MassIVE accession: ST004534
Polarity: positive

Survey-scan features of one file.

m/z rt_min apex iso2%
876.799 1.92 7.8e7 -
871.711 1.92 3.8e7 -
891.678 1.92 3.1e7 -
878.811 1.92 2.2e7 -
898.784 1.92 1.5e7 -
863.667 1.92 5.3e6 -
865.804 1.92 4.3e6 -
877.635 1.92 2.2e6 -
851.708 1.93 8.9e7 -
893.697 1.93 6.6e7 -
878.728 1.93 5.5e7 -
881.754 1.93 5.1e7 -
875.708 1.93 4.5e7 -
870.700 1.93 2.2e7 -
890.669 1.93 2.2e7 -
897.728 1.93 2.1e7 -
884.777 1.93 8.2e6 -
896.293 1.93 4.8e6 -
882.667 1.93 3.1e6 -
854.677 1.93 2.2e6 -
879.738 1.94 5.7e7 -
857.749 1.94 1.7e7 -
866.672 1.94 1.6e7 -
886.791 1.94 5.7e6 -
850.783 1.96 8.5e7 -
873.772 1.96 8.3e7 -
877.804 1.96 4.2e7 -
888.761 1.96 5.1e6 -
886.737 1.96 5.0e6 -
855.739 1.97 7.5e7 -
894.703 1.97 3.6e7 -
868.686 1.97 3.5e7 -
850.701 1.97 2.6e7 -
884.724 1.97 5.5e6 -
885.780 1.97 3.4e6 -
867.592 1.97 1.6e6 -
851.454 1.97 1.2e6 -
854.728 1.98 4.3e7 -
889.666 1.98 3.8e7 -
874.698 1.98 2.7e7 -
876.715 1.98 2.6e7 -
898.731 1.98 1.1e7 -
863.789 1.98 6.3e6 -
895.758 1.98 5.9e6 -
853.795 1.98 5.2e6 -
881.697 1.98 3.3e6 -
871.758 1.99 3.2e7 -
864.800 1.99 7.4e6 -
859.758 1.99 5.7e6 -
857.697 1.99 3.8e6 -
879.646 1.99 2.9e6 -
851.653 1.99 1.4e6 -
856.743 2.00 4.2e7 -
869.695 2.00 4.1e7 -
892.683 2.00 1.6e7 -
861.775 2.00 5.5e6 -
888.802 2.00 3.5e6 -
855.682 2.00 2.7e6 -
891.820 2.00 1.9e6 -
876.316 2.00 1.6e6 -
866.540 2.00 1.5e6 -
874.310 2.02 1.8e7 -
896.769 2.02 1.5e7 -
883.712 2.02 4.0e6 -
890.586 2.02 1.5e6 -
854.806 2.02 1.4e6 -
907.767 2.05 9.7e6 -
911.649 2.05 2.9e6 -
906.841 2.05 2.5e6 -
932.777 2.05 9.6e5 -
908.733 2.05 6.7e5 -
919.846 2.05 6.6e5 -
913.266 2.05 6.4e5 -
931.560 2.05 3.3e5 -
908.517 2.05 3.1e5 -
932.682 2.06 4.1e6 -
919.643 2.06 1.8e6 -
922.782 2.06 1.5e6 -
940.827 2.06 1.3e6 -
939.826 2.06 3.7e5 -
902.811 2.08 1.5e7 -
909.691 2.08 1.2e7 -
915.687 2.08 1.1e7 -
904.742 2.08 1.1e7 -
933.692 2.08 6.1e6 -
900.715 2.08 5.9e6 -
903.646 2.08 5.7e6 -
922.729 2.08 5.3e6 -
935.708 2.08 4.9e6 -
913.678 2.08 4.8e6 -
912.757 2.08 2.4e6 -
928.828 2.08 2.1e6 -
911.746 2.08 1.5e6 -
941.700 2.08 1.3e6 -
904.530 2.08 3.6e5 -
900.795 2.09 1.9e7 -
925.685 2.09 3.9e6 -
924.674 2.09 2.3e6 -
930.765 2.09 2.1e6 -
945.656 2.09 2.0e6 -
928.752 2.09 1.8e6 -
932.862 2.09 1.7e6 -
943.725 2.09 1.4e6 -
914.817 2.09 1.2e6 -
916.828 2.09 1.1e6 -
944.860 2.09 6.6e5 -
942.732 2.09 4.9e5 -
934.791 2.09 4.6e5 -
942.571 2.09 2.9e5 -
922.659 2.10 3.1e6 -
907.847 2.10 1.2e6 28
909.379 2.10 6.7e5 -
931.678 2.11 6.6e6 -
910.694 2.11 6.0e6 -
937.648 2.11 1.4e6 -
941.679 2.11 1.2e6 -
940.719 2.11 4.5e5 -
948.586 2.11 4.1e5 -
920.553 2.11 3.1e5 -
917.701 2.12 1.1e7 -
921.726 2.12 1.0e7 -
912.654 2.12 1.7e6 -
925.805 2.12 1.4e6 -
915.781 2.12 1.2e6 -
901.628 2.12 8.2e5 -
936.883 2.12 5.3e5 -
948.744 2.12 4.4e5 -
910.453 2.12 3.2e5 -
908.677 2.13 6.5e6 -
914.688 2.13 3.2e6 -
927.644 2.13 2.5e6 -
926.743 2.13 2.1e6 -
949.684 2.13 1.3e6 -
944.644 2.13 9.6e5 -
915.821 2.13 7.6e5 -
913.805 2.13 7.1e5 -
902.496 2.13 3.5e5 -
906.553 2.13 2.7e5 -
923.669 2.15 4.3e6 -
926.813 2.15 2.0e6 -
930.848 2.15 1.7e6 -
938.814 2.15 7.7e5 -
926.632 2.15 3.5e5 -
901.722 2.16 1.3e7 -
906.757 2.16 8.0e6 -
921.656 2.16 5.4e6 -
929.662 2.16 4.3e6 -
929.753 2.16 2.2e6 -
926.686 2.16 2.2e6 -
931.770 2.16 1.7e6 -
910.788 2.16 1.7e6 -
939.660 2.16 1.3e6 -
942.842 2.16 7.8e5 -
946.734 2.16 6.5e5 -
934.696 2.17 3.2e6 -
924.797 2.17 2.7e6 -
936.711 2.17 2.7e6 -
914.768 2.17 2.4e6 -
943.642 2.17 1.6e6 -
916.789 2.17 1.1e6 -
935.634 2.17 8.0e5 -
900.494 2.17 5.6e5 -
925.753 2.18 2.1e6 -
931.849 2.18 1.1e6 -
962.791 2.22 1.4e5 -
974.595 2.22 5.9e4 -
991.563 2.22 5.0e4 -
973.822 2.23 6.4e4 -
959.451 2.23 4.1e4 -
967.515 2.24 6.0e4 -
960.817 2.25 1.1e5 -
993.644 2.25 6.3e4 -
991.622 2.27 5.3e4 -
980.821 2.28 1.2e5 -
970.796 2.28 8.7e4 -
985.451 2.28 7.0e4 -
988.770 2.29 9.5e4 -
966.510 2.29 8.4e4 -
950.535 2.29 6.3e4 -
973.775 2.29 4.7e4 -
958.621 2.30 9.0e4 -
998.866 2.30 7.7e4 -
970.521 2.30 5.4e4 -
970.580 2.30 5.1e4 -
972.819 2.30 4.6e4 -
967.368 2.30 4.2e4 -
982.819 2.31 9.3e4 -
987.549 2.31 5.1e4 -
951.412 2.31 5.0e4 -
974.305 2.31 4.0e4 -
956.327 2.31 3.9e4 -
993.735 2.32 9.0e4 -
986.713 2.32 6.9e4 -
976.426 2.32 6.0e4 -
963.817 2.34 7.8e4 -
983.503 2.34 7.6e4 -
960.543 2.34 7.3e4 -
981.872 2.34 6.6e4 -
957.558 2.34 5.1e4 -
997.675 2.35 1.2e5 -
998.691 2.35 9.0e4 -
1013.731 2.38 4.2e4 -
1007.724 2.40 9.2e4 -
1014.680 2.40 3.8e4 -
1031.805 2.41 6.9e4 -
1008.912 2.41 6.0e4 -
1001.772 2.42 4.1e4 -
1003.780 2.43 6.4e4 -
1007.594 2.43 5.6e4 -
1007.785 2.43 5.6e4 -
1048.704 2.43 4.5e4 -
1009.378 2.43 3.9e4 -
1008.789 2.47 6.1e4 -
1005.703 2.47 4.2e4 -
1011.808 2.47 3.8e4 -
1012.715 2.48 6.5e4 -
1040.554 2.48 4.2e4 -
1032.809 2.48 4.2e4 -
1004.790 2.49 1.2e5 -
1023.761 2.49 5.8e4 -
1030.802 2.50 8.9e4 -
1034.750 2.50 8.4e4 -
1015.754 2.50 7.7e4 -
1013.673 2.50 7.0e4 -
1039.680 2.50 6.2e4 49
1022.759 2.50 5.3e4 -
1038.775 2.51 1.0e5 -
1026.718 2.51 9.6e4 -
1001.717 2.51 6.9e4 -
1010.806 2.51 5.7e4 -
1030.591 2.51 5.1e4 -
1145.817 2.72 9.5e4 -
1116.304 2.72 4.6e4 -
1120.867 2.73 3.7e4 -
1101.743 2.74 5.0e4 -
1124.869 2.75 5.1e4 -
1142.866 2.75 4.8e4 -
1149.859 2.77 5.4e4 -
1148.794 2.77 3.7e4 -
1104.360 2.78 4.5e4 -
1125.293 2.78 4.0e4 -
1106.793 2.78 3.7e4 -
1123.792 2.79 5.6e4 -
1126.369 2.79 5.5e4 -
1111.853 2.79 5.0e4 -
1136.791 2.79 3.6e4 -
1114.844 2.80 9.6e4 -
1140.811 2.80 8.6e4 -
1120.357 2.80 5.7e4 -
1128.794 2.80 4.9e4 -
1132.870 2.80 4.8e4 -
1107.796 2.81 4.9e4 -
1127.855 2.81 4.7e4 -
1128.373 2.81 4.4e4 -
1139.375 2.81 4.2e4 -
1147.329 2.83 6.0e4 -
1103.782 2.83 3.7e4 -
1139.308 2.84 5.3e4 -
1116.296 2.85 5.3e4 -
1163.688 2.90 4.2e4 -
